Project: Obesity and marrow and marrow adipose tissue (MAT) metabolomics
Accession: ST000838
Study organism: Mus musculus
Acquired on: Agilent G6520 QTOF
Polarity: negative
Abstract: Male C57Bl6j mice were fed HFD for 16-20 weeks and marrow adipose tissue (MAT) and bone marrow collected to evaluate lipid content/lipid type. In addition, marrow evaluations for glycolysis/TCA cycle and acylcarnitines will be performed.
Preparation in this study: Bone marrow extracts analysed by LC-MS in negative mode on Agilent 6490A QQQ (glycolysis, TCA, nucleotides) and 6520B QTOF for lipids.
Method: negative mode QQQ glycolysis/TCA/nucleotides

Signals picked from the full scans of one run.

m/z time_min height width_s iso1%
519.279 19.89 8.3e2 23 -
421.224 19.90 1.5e3 11 -
477.268 19.90 1.3e3 104 -
621.325 19.92 1.5e3 8 -
419.215 19.92 1.5e3 73 -
230.989 19.92 1.3e3 8 -
380.978 19.92 1.3e3 5 -
514.295 19.92 1.2e3 34 -
377.091 19.92 9.9e2 16 -
605.344 19.92 9.8e2 24 -
689.358 19.92 8.4e2 8 -
567.264 19.92 8.2e2 29 -
585.344 19.92 8.2e2 6 -
623.333 19.92 7.5e2 10 -
153.869 19.92 7.4e2 28 -
499.279 19.94 1.6e3 18 -
248.047 19.94 1.3e3 44 -
460.235 19.94 1.3e3 77 -
276.052 19.94 1.2e3 47 -
664.341 19.94 1.2e3 53 -
289.096 19.94 1.1e3 12 -
401.201 19.94 9.7e2 76 -
398.866 19.94 9.5e2 31 -
372.137 19.94 9.5e2 24 -
544.306 19.94 9.4e2 10 -
356.996 19.94 9.3e2 41 -
329.927 19.94 9.0e2 24 -
358.157 19.94 8.9e2 8 -
214.915 19.94 8.8e2 11 -
415.177 19.94 8.6e2 7 -
558.322 19.94 7.4e2 29 -
212.932 19.95 1.6e3 118 -
637.344 19.95 1.5e3 70 -
485.268 19.95 1.3e3 96 -
527.282 19.95 1.2e3 113 -
338.972 19.95 1.0e3 5 -
500.275 19.95 9.9e2 10 -
238.983 19.95 9.5e2 13 -
431.187 19.95 9.3e2 7 -
188.983 19.95 8.9e2 5 -
